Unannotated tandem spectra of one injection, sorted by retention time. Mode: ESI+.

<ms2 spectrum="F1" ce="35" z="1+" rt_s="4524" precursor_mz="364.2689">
<productMz>305.2371 346.0940 347.1353 277.1543 329.0181 139.0492 323.0125 264.9113 120.8683 187.0807 113.0510 106.9188 353.8737 211.0595</productMz>
<abundance>100 90 53 44 36 27 24 23 21 16 14 14 14 12</abundance>
</ms2>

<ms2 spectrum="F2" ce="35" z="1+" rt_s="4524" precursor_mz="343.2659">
<productMz>325.2724</productMz>
<abundance>100</abundance>
</ms2>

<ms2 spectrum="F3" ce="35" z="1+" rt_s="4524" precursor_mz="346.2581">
<productMz>293.2291 275.2776 241.0790 328.1333 204.9301 199.1154 211.2240 297.1557 296.0862 309.9608 179.1974 310.8575 315.3670 292.2645</productMz>
<abundance>100 90 89 88 56 55 42 37 31 29 29 26 25 23</abundance>
</ms2>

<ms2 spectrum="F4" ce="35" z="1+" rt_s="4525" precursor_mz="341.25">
<productMz>323.3623 109.1141 247.1246 149.1308 162.8422 143.1552</productMz>
<abundance>100 7 6 4 4 3</abundance>
</ms2>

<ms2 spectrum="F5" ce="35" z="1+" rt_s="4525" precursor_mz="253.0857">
<productMz>151.0518 152.0355 225.2069 236.2818 195.0137 218.0124 226.1414 122.1155 190.9583 183.9024 235.2272 208.1625 189.2148 183.1471</productMz>
<abundance>100 80 55 48 37 31 22 20 18 17 17 15 14 12</abundance>
</ms2>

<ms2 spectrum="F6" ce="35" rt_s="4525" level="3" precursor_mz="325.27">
<productMz>307.2050 247.1538 239.1282 257.2750 214.9797 142.9614 122.9871 109.0639 171.1395 211.3369 199.0362 145.1389 197.2491 268.9052</productMz>
<abundance>100 33 11 7 7 7 6 6 6 6 5 4 4 3</abundance>
</ms2>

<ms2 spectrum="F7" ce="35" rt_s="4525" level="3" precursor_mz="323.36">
<productMz>305.2395 223.2552 247.6673 110.4714 183.0672 308.7098 295.3229 277.4276 133.2202 175.9723</productMz>
<abundance>100 45 33 32 28 28 21 17 15 13</abundance>
</ms2>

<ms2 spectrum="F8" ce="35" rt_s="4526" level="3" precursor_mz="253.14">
<productMz>129.0661 151.1196</productMz>
<abundance>100 94</abundance>
</ms2>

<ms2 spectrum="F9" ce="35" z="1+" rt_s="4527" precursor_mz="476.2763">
<productMz>458.1513 335.2897 415.1725 321.1483 169.0327 286.2892</productMz>
<abundance>100 71 16 7 6 4</abundance>
</ms2>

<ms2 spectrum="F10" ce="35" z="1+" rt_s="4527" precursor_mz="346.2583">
<productMz>328.3407 293.2661 275.2596 297.0493 329.1242 211.0681 182.9956 256.9292 197.0453 235.0862 110.0667 173.0692 305.0708 118.0256</productMz>
<abundance>100 98 64 41 38 32 23 20 20 20 19 16 13 13</abundance>
</ms2>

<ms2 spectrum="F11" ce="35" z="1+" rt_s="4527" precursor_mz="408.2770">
<productMz>323.1571 389.9129 352.4242 380.1855 360.0586 134.9674 341.3719 313.2363 354.9993 243.2593 175.1035 374.2603</productMz>
<abundance>100 81 72 62 37 37 33 30 24 22 19 17</abundance>
</ms2>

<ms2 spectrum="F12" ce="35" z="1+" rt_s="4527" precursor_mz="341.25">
<productMz>323.2920 247.2148 160.8228</productMz>
<abundance>100 4 3</abundance>
</ms2>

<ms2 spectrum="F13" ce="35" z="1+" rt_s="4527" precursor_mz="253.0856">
<productMz>151.0373 236.2030 151.9405 235.1030 239.0838 129.0493 245.7244 111.1364 238.1341 210.8643 241.7476 146.1546 177.0949 176.2105</productMz>
<abundance>100 72 51 41 39 30 28 18 14 10 10 10 9 9</abundance>
</ms2>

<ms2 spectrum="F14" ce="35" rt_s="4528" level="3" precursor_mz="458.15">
<productMz>261.1989 415.1965 304.5960 243.1802 163.0689 154.6943 429.0850 137.0236 395.7240 335.3922 165.2314 441.2995 205.1422 167.1904</productMz>
<abundance>100 59 32 26 15 14 14 13 12 9 7 7 6 6</abundance>
</ms2>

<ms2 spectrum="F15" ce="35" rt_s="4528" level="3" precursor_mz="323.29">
<productMz>310.8196 305.3093 247.0833 167.1356 120.9134 145.1126 295.2784 241.2939 266.9676 155.0926 193.3444 199.2145 202.7932 169.0530</productMz>
<abundance>100 98 98 56 56 53 43 42 42 37 32 30 25 24</abundance>
</ms2>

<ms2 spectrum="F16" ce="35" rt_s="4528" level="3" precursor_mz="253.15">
<productMz>179.0782 151.0304 225.2575 253.1518</productMz>
<abundance>100 61 44 38</abundance>
</ms2>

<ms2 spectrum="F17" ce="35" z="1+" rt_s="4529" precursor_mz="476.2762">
<productMz>458.2037 335.3968 415.0829</productMz>
<abundance>100 35 6</abundance>
</ms2>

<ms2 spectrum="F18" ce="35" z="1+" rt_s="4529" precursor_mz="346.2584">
<productMz>311.0342 241.1394 298.3514 293.3399 315.2501 329.2184 223.1055 197.2119 253.2193 221.2433 309.8631 179.0669 182.9143 227.1118</productMz>
<abundance>100 48 47 45 37 36 36 30 30 28 26 24 24 22</abundance>
</ms2>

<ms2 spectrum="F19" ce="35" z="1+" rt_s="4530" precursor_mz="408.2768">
<productMz>355.1842 390.2931 337.3239 161.0204 359.3054 217.0757 155.1991 254.2042 265.2589 373.1025 184.9276 269.1193 377.2578 329.2096</productMz>
<abundance>100 97 24 24 20 17 12 12 11 10 9 9 8 6</abundance>
</ms2>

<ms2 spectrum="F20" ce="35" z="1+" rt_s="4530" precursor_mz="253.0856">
<productMz>151.0434 235.1777 151.9389 226.0574 239.2082 108.1241 155.1667 211.9995 167.8998 141.0548 208.1687 96.9010 130.0574 218.2294</productMz>
<abundance>100 85 41 28 23 20 17 14 14 14 12 12 12 11</abundance>
</ms2>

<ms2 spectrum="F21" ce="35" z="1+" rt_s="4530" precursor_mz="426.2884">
<productMz>408.1658 332.3349 385.3031 391.0510 160.9128 409.4940 335.1823 281.0068 142.8404 147.0596 287.3445 307.6859 339.3810 372.2413</productMz>
<abundance>100 67 46 38 32 31 30 28 26 24 17 15 14 7</abundance>
</ms2>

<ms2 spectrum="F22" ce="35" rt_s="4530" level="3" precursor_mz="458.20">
<productMz>415.3850 137.1823 182.5318 163.1746 359.1901 304.2053 261.5927 279.3433</productMz>
<abundance>100 15 15 12 11 7 6 4</abundance>
</ms2>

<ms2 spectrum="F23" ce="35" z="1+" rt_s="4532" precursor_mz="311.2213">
<productMz>293.2469 275.2497 195.0587 196.9773 181.2060</productMz>
<abundance>100 12 7 6 4</abundance>
</ms2>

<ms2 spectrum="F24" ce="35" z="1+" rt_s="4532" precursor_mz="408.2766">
<productMz>337.2457 391.4378 209.2418 199.1376 354.9885 241.3059 273.0386 151.0374 191.1839 367.2328 373.2681 182.9561 318.1091 341.1692</productMz>
<abundance>100 97 63 54 49 39 39 34 29 27 27 19 18 14</abundance>
</ms2>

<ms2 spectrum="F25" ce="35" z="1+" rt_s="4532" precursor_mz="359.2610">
<productMz>341.3463 264.8647 277.0703 309.9890 323.3796</productMz>
<abundance>100 8 5 5 3</abundance>
</ms2>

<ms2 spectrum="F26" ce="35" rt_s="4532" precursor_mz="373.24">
<productMz>355.2602 337.2497 157.1040 315.1171 261.2553 253.2856 313.3284 210.8980</productMz>
<abundance>100 9 9 8 7 5 5 4</abundance>
</ms2>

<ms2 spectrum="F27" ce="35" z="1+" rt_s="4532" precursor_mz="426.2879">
<productMz>408.2116 305.1815 382.6863 374.3820 295.1892 391.1778 359.1002 367.2546 333.9891 227.0311 362.3512 383.3004 187.0340 194.0147</productMz>
<abundance>100 32 30 25 19 19 16 14 14 9 9 9 8 8</abundance>
</ms2>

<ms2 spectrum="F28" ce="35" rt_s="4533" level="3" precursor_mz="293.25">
<productMz>235.1750 274.9348 215.1350 97.0536 237.1597 221.1597 191.2337 197.3664 251.2846 155.4131 124.8868 182.1825 161.0437</productMz>
<abundance>100 36 15 15 15 13 12 11 9 5 5 4 4</abundance>
</ms2>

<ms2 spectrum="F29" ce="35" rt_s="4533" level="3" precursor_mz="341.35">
<productMz>323.2863 247.3446 175.0726 257.0883 158.7951 233.2707 107.0460 228.8965 163.1865 135.3253 251.3628</productMz>
<abundance>100 18 16 14 12 9 9 8 6 5 4</abundance>
</ms2>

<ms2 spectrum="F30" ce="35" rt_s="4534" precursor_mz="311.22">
<productMz>293.1726 275.3132 182.0804</productMz>
<abundance>100 13 5</abundance>
</ms2>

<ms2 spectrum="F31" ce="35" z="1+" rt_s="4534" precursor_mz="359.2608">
<productMz>341.2820 289.2768 251.2347 310.1248 357.1935 167.1505 233.2332 147.1324 315.1529 290.8076 323.1039 265.1528</productMz>
<abundance>100 17 15 8 7 6 6 5 3 3 3 3</abundance>
</ms2>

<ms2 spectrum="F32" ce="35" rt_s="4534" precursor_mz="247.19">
<productMz>229.1981 114.9854 151.1183</productMz>
<abundance>100 4 3</abundance>
</ms2>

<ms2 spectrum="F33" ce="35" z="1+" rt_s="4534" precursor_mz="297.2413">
<productMz>279.2270 261.2621 139.0099 239.1608 221.1446 197.1731 251.0107</productMz>
<abundance>100 7 5 4 3 3 3</abundance>
</ms2>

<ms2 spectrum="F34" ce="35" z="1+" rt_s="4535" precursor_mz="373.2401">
<productMz>355.2078 281.3201 197.0481 331.1628 342.3861 299.3210 257.2542 135.1581 164.1890 235.2737 172.9272 279.0952 275.0599 337.1532</productMz>
<abundance>100 50 22 17 13 8 7 7 5 5 4 4 3 3</abundance>
</ms2>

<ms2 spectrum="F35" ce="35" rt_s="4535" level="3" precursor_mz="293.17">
<productMz>275.2146 197.2152 265.0551 207.1873 247.3503 135.2373 235.5157 175.1289 221.2876 231.6535 257.0117 127.3754 95.0327 152.8431</productMz>
<abundance>100 53 41 33 28 25 21 19 18 16 13 10 10 9</abundance>
</ms2>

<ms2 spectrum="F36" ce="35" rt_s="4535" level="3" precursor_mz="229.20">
<productMz>154.9999 173.2975 137.0482 80.9923 89.0521 95.0124 71.0101 102.6657 85.0193 78.8631 187.1335 70.3576</productMz>
<abundance>100 41 23 20 13 12 11 8 7 7 4 4</abundance>
</ms2>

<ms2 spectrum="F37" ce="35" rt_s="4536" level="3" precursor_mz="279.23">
<productMz>243.2645 261.2126 123.1568 178.9224 187.2077 108.9250 219.1987 161.2155 205.1767 163.1577 195.3828 182.5309 203.0199 237.3971</productMz>
<abundance>100 96 70 56 32 26 25 20 17 10 10 10 8 7</abundance>
</ms2>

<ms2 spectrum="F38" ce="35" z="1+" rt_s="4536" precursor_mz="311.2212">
<productMz>293.1786 275.1779 253.0699 196.9801 195.0496</productMz>
<abundance>100 8 5 5 4</abundance>
</ms2>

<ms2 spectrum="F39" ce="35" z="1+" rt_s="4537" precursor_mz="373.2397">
<productMz>355.2722 337.4099 279.2701 244.8997 215.0348 341.1994 171.1068 349.8365 274.2683 173.0232 134.0796 259.1353</productMz>
<abundance>100 36 28 19 19 14 9 8 6 4 4 4</abundance>
</ms2>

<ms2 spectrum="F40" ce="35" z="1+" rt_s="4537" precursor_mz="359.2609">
<productMz>341.3047 251.2643 273.3231 323.3467 312.9964 135.0466 213.8445 285.1157 233.2896 247.1194</productMz>
<abundance>100 18 8 7 5 4 4 3 3 3</abundance>
</ms2>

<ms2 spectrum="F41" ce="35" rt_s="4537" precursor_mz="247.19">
<productMz>229.1448</productMz>
<abundance>100</abundance>
</ms2>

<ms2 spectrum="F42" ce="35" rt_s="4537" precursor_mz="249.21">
<productMz>172.9881 114.8774 231.0554 100.8659 207.2637 191.1472 174.7853</productMz>
<abundance>100 29 25 13 6 4 3</abundance>
</ms2>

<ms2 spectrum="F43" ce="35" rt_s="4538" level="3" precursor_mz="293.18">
<productMz>275.3322 221.0928 265.3068 235.3401 185.4649 219.2093 237.1331 247.4157 231.1812 193.3087 217.0276 189.2576 233.0201 187.3764</productMz>
<abundance>100 94 66 36 30 21 21 21 21 13 9 9 6 5</abundance>
</ms2>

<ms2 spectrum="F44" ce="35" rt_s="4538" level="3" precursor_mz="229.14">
<productMz>155.0468 173.1166 80.9648 95.0322 96.8668 136.9555 70.9980 103.0966 130.9845 135.0519 85.1416</productMz>
<abundance>100 44 39 25 20 16 7 5 5 5 4</abundance>
</ms2>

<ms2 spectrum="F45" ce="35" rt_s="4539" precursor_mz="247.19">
<productMz>229.2789 204.7897 113.2495</productMz>
<abundance>100 7 5</abundance>
</ms2>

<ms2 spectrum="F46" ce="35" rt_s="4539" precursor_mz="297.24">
<productMz>279.1859 239.2253 261.2690 183.1430 197.0132 233.2805 237.1043 221.0797</productMz>
<abundance>100 8 8 6 5 5 5 3</abundance>
</ms2>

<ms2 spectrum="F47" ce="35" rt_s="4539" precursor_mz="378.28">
<productMz>360.3756 361.1682 329.3315 288.7981 332.1484 306.1427 185.0606 203.2212 127.0190 133.1419 342.1722 140.9533 343.0889 123.0086</productMz>
<abundance>100 97 32 30 26 25 18 18 18 16 16 16 15 15</abundance>
</ms2>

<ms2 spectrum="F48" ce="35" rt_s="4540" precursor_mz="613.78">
<productMz>531.5559 596.3600 427.2273 379.0750 568.5277 366.3516 595.1284 355.2711</productMz>
<abundance>100 85 82 67 64 35 35 32</abundance>
</ms2>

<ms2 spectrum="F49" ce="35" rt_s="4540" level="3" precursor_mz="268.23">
<productMz>212.0811 252.1245</productMz>
<abundance>100 14</abundance>
</ms2>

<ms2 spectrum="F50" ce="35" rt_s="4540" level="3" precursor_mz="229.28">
<productMz>155.0495 173.0738 94.9815 137.0182 210.4142 169.1282</productMz>
<abundance>100 46 18 14 7 7</abundance>
</ms2>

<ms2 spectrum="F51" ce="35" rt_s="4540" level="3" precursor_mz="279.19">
<productMz>261.3052 221.1802 243.2840 182.9546 241.0978 152.9824 131.1679 108.9680 120.9210 197.4080 122.9642 195.1112 219.1259 110.8338</productMz>
<abundance>100 67 46 41 29 29 28 24 22 19 14 12 12 8</abundance>
</ms2>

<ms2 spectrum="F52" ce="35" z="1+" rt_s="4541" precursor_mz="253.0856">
<productMz>151.0335 253.0824 235.1035 217.1887 238.2020 225.2314 167.0507 129.0732 136.8473 211.2427 209.9125 152.1360 244.2262</productMz>
<abundance>100 52 36 15 14 14 7 7 7 6 5 4 4</abundance>
</ms2>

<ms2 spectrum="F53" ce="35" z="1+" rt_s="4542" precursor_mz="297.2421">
<productMz>279.1723 261.1651 239.1429 197.0392 237.2784 288.0027 219.2136 251.1000 123.0098 110.9981 269.1290</productMz>
<abundance>100 9 9 6 6 6 6 5 4 3 3</abundance>
</ms2>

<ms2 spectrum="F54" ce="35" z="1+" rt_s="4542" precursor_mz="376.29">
<productMz>359.0014 341.2769 330.9679 326.9957 221.0302 164.9836 209.1251 315.9948 211.1379 288.2272 223.1348</productMz>
<abundance>100 88 49 30 24 24 21 14 11 7 7</abundance>
</ms2>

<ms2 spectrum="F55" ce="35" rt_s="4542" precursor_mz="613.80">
<productMz>569.3080 596.4470 311.9373 402.0981 270.9681</productMz>
<abundance>100 91 82 62 16</abundance>
</ms2>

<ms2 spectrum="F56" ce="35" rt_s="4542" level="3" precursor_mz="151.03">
<productMz>119.4448 107.1537</productMz>
<abundance>100 84</abundance>
</ms2>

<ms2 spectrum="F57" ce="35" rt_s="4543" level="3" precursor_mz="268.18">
<productMz>212.0678 252.1167</productMz>
<abundance>100 6</abundance>
</ms2>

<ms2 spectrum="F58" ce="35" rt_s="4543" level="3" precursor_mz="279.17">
<productMz>261.2900 237.2413 221.2240 247.3048 217.2073 150.2061 273.5312 243.4188 203.2369 169.0923 161.1103 121.2173 251.1627 231.2991</productMz>
<abundance>100 31 29 28 17 11 10 9 9 9 9 8 8 7</abundance>
</ms2>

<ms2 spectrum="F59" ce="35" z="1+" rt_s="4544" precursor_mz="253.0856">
<productMz>150.9923 235.1763 152.0339 238.0800 251.2443 216.9696 129.1117 225.2695 175.0516 115.0089 148.9102 169.1730 194.9126 197.1882</productMz>
<abundance>100 59 23 18 14 14 13 12 8 8 5 4 4 4</abundance>
</ms2>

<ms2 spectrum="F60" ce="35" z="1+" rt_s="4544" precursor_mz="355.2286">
<productMz>337.3168 255.1376 314.3409 225.2039 319.2298 267.0582</productMz>
<abundance>100 4 4 4 3 3</abundance>
</ms2>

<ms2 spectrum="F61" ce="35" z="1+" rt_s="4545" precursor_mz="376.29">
<productMz>359.1538 341.2434 358.4254 327.0336 212.9781 196.9127 155.1682 323.8861 267.0089 171.1374 330.9368 244.2888 190.0820 262.2748</productMz>
<abundance>100 77 52 42 29 20 20 18 17 15 14 13 11 10</abundance>
</ms2>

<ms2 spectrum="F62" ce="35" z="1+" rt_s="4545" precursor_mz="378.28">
<productMz>360.3423 361.1634 124.9717 123.1111 288.2935 145.1157 289.1661 148.9942 152.9929 346.2411 187.2227 126.9621 293.1729 168.8480</productMz>
<abundance>100 79 28 26 24 19 16 16 15 14 13 13 12 11</abundance>
</ms2>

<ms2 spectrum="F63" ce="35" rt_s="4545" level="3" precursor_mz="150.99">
<productMz>107.2099 125.2506</productMz>
<abundance>100 98</abundance>
</ms2>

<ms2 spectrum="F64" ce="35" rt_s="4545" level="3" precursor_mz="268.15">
<productMz>212.0348 252.1945</productMz>
<abundance>100 4</abundance>
</ms2>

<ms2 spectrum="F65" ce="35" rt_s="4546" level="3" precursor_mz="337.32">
<productMz>319.3577 309.2780 153.1501 295.3575 211.0564 171.0924 195.1461 158.8871 281.2688 261.1871 126.8443 172.8814 166.7646 253.1839</productMz>
<abundance>100 30 27 16 16 15 13 11 10 10 7 7 4 4</abundance>
</ms2>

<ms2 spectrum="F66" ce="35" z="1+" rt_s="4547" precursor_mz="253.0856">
<productMz>151.0075 235.2112 225.0419 128.9405 193.0341 238.1781 155.1138 210.9261 177.2098 210.1051 161.0220 193.9375 97.0591 151.9197</productMz>
<abundance>100 41 22 16 12 12 9 9 8 6 6 5 5 4</abundance>
</ms2>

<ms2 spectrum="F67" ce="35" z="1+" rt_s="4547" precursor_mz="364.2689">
<productMz>346.2153 347.1428 328.3045 295.3445 305.2156 343.0698 243.2326 329.0275 175.0534 181.0183 304.0807 321.3292 130.8744 245.0493</productMz>
<abundance>100 68 32 29 25 22 21 18 15 15 14 11 10 9</abundance>
</ms2>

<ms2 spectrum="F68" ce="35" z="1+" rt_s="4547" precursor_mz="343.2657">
<productMz>325.3471 227.1720 307.3186</productMz>
<abundance>100 5 4</abundance>
</ms2>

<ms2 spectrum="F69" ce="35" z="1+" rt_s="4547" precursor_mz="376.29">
<productMz>358.9955 341.3874 135.0652 291.1103 298.9146 162.8036 344.8947 339.1550 253.0590</productMz>
<abundance>100 39 15 14 11 11 10 8 3</abundance>
</ms2>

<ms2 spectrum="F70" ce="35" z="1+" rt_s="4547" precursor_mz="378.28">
<productMz>361.2866 139.0497 369.0300 178.9313 155.0991 342.7042 358.3211 309.2939 175.0443 145.0464 150.9442 328.9178 333.0407 162.8769</productMz>
<abundance>100 33 29 27 26 25 24 23 18 15 15 14 13 12</abundance>
</ms2>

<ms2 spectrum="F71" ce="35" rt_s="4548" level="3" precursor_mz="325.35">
<productMz>307.2180 247.1495 122.8948 182.9849 129.1397 157.0182 191.0388 169.0464 173.0014 185.1385 197.2246 151.2501 265.2929 211.2856</productMz>
<abundance>100 58 31 23 22 20 17 16 16 16 15 11 11 10</abundance>
</ms2>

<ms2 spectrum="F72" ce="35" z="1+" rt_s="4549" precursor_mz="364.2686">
<productMz>346.1698 305.2807 347.1441 135.1487 232.9926 318.1928 221.0540 185.1785 193.0536 153.0543 295.3501 219.2144 263.0107 130.9534</productMz>
<abundance>100 55 31 22 21 21 16 11 8 8 7 7 6 6</abundance>
</ms2>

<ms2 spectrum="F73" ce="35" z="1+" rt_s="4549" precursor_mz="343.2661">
<productMz>325.2543 334.1191 307.0634</productMz>
<abundance>100 4 4</abundance>
</ms2>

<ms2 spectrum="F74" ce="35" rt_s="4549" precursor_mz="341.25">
<productMz>323.3584 247.2842 231.1475</productMz>
<abundance>100 5 3</abundance>
</ms2>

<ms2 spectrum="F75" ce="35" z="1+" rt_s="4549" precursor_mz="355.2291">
<productMz>337.2845 313.7454 319.1040 269.1129 337.9761 255.3020 189.0625 197.0305 323.0173</productMz>
<abundance>100 23 9 6 6 5 4 3 3</abundance>
</ms2>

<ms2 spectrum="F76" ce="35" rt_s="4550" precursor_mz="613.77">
<productMz>567.3255 311.1210 569.0815 455.2360 464.2695 562.0358 595.3118</productMz>
<abundance>100 78 49 31 18 18 15</abundance>
</ms2>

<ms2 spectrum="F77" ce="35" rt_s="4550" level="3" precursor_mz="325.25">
<productMz>307.2764 247.2508 297.3062 143.1147 157.0711 109.2275 209.2604 279.2208 289.3481 195.1606 95.1289 141.5291 196.6763 249.3624</productMz>
<abundance>100 22 12 11 11 10 10 6 5 4 4 4 4 4</abundance>
</ms2>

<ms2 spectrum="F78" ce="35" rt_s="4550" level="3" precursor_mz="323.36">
<productMz>168.9963 253.2180 305.4053 247.2844 307.5440 153.1505 196.9135 265.4295 175.4101 278.9818 149.1641 281.2125 112.9830 157.2652</productMz>
<abundance>100 94 75 72 61 55 41 34 34 33 32 29 29 29</abundance>
</ms2>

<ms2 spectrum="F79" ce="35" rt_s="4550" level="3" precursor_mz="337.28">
<productMz>319.2677 295.3937 261.2059 195.2062 191.0619 136.8303 253.2156 181.1649 255.3155 291.2551 213.1085 144.9379 281.1728 127.0670</productMz>
<abundance>100 45 32 31 30 30 28 25 24 21 20 15 14 13</abundance>
</ms2>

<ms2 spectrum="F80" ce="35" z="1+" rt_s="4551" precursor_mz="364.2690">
<productMz>346.2722 347.2180 329.1476 305.1565 121.1286 179.1706 296.9504 135.1334 126.9012 130.8643 294.0840 201.1325 104.9779 157.1853</productMz>
<abundance>100 46 45 45 28 16 15 14 14 13 11 11 10 10</abundance>
</ms2>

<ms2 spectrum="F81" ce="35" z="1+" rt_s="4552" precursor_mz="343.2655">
<productMz>325.3535 307.2301</productMz>
<abundance>100 5</abundance>
</ms2>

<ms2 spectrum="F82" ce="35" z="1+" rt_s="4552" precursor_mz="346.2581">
<productMz>328.2604 275.2956 235.1533 293.3094 310.7785 297.0533 337.8500 241.2837 301.3310 191.0999 195.0606 216.9540 184.8514 237.1293</productMz>
<abundance>100 87 67 63 34 23 23 23 22 22 21 18 18 16</abundance>
</ms2>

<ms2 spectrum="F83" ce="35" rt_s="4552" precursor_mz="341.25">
<productMz>323.3083 296.3572 300.0170 161.0605</productMz>
<abundance>100 6 5 4</abundance>
</ms2>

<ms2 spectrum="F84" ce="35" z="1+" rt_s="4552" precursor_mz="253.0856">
<productMz>151.0437 182.9186 236.2335 226.0023 128.9820 151.9079 207.9292 236.9551 152.9931 195.1846 122.9848 85.0030 235.2853 185.1167</productMz>
<abundance>100 43 37 21 20 20 13 12 11 11 11 9 9 7</abundance>
</ms2>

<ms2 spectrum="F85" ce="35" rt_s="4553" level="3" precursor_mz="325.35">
<productMz>307.3577 247.2296 169.2371 225.1111 142.9894 279.2057 287.1588 237.2135 215.2228 155.1317 141.0381 219.3366 109.1467 171.1241</productMz>
<abundance>100 29 11 9 8 8 8 7 7 6 6 6 5 5</abundance>
</ms2>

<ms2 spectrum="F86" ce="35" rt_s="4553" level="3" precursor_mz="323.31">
<productMz>305.3189 243.2919 247.2701 183.1813 245.4353 163.0464 287.3256 169.0610 209.0904 113.1469 211.0193 228.1772 221.1668 123.0464</productMz>
<abundance>100 38 34 29 28 17 17 15 14 14 14 13 11 11</abundance>
</ms2>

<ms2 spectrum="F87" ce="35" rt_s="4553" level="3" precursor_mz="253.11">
<productMz>238.1033</productMz>
<abundance>100</abundance>
</ms2>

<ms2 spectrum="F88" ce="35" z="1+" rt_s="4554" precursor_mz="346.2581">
<productMz>328.2407 328.9772 293.3206 275.2899 253.1490 310.9488 241.1517 310.2496 235.2616 207.2252 223.2098 239.1138 195.0772 297.2098</productMz>
<abundance>100 71 53 49 43 31 31 25 25 21 20 19 17 17</abundance>
</ms2>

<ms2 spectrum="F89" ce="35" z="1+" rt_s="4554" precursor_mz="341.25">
<productMz>323.3364 247.2261</productMz>
<abundance>100 5</abundance>
</ms2>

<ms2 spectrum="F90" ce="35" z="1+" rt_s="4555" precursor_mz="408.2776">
<productMz>390.4064 355.0391 391.0073 389.7832 323.2314 373.4126 370.2538 359.3026 337.1284 372.7161 182.1446 242.2350 273.0524 239.2304</productMz>
<abundance>100 57 44 21 18 16 16 14 13 11 11 10 9 9</abundance>
</ms2>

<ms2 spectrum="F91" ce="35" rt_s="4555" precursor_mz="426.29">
<productMz>377.3441 228.9856 408.1398 356.2997 394.1456 368.3847 379.8911 391.2284</productMz>
<abundance>100 82 80 67 56 23 22 20</abundance>
</ms2>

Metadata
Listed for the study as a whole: food metagenome, blank sample
Mass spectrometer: LTQ-FT (Thermo Fisher Scientific)
This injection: organism: food metagenome; food: Liquid milk
Title: Untargeted metabolome analysis of foods using LC-MS (1)
Repository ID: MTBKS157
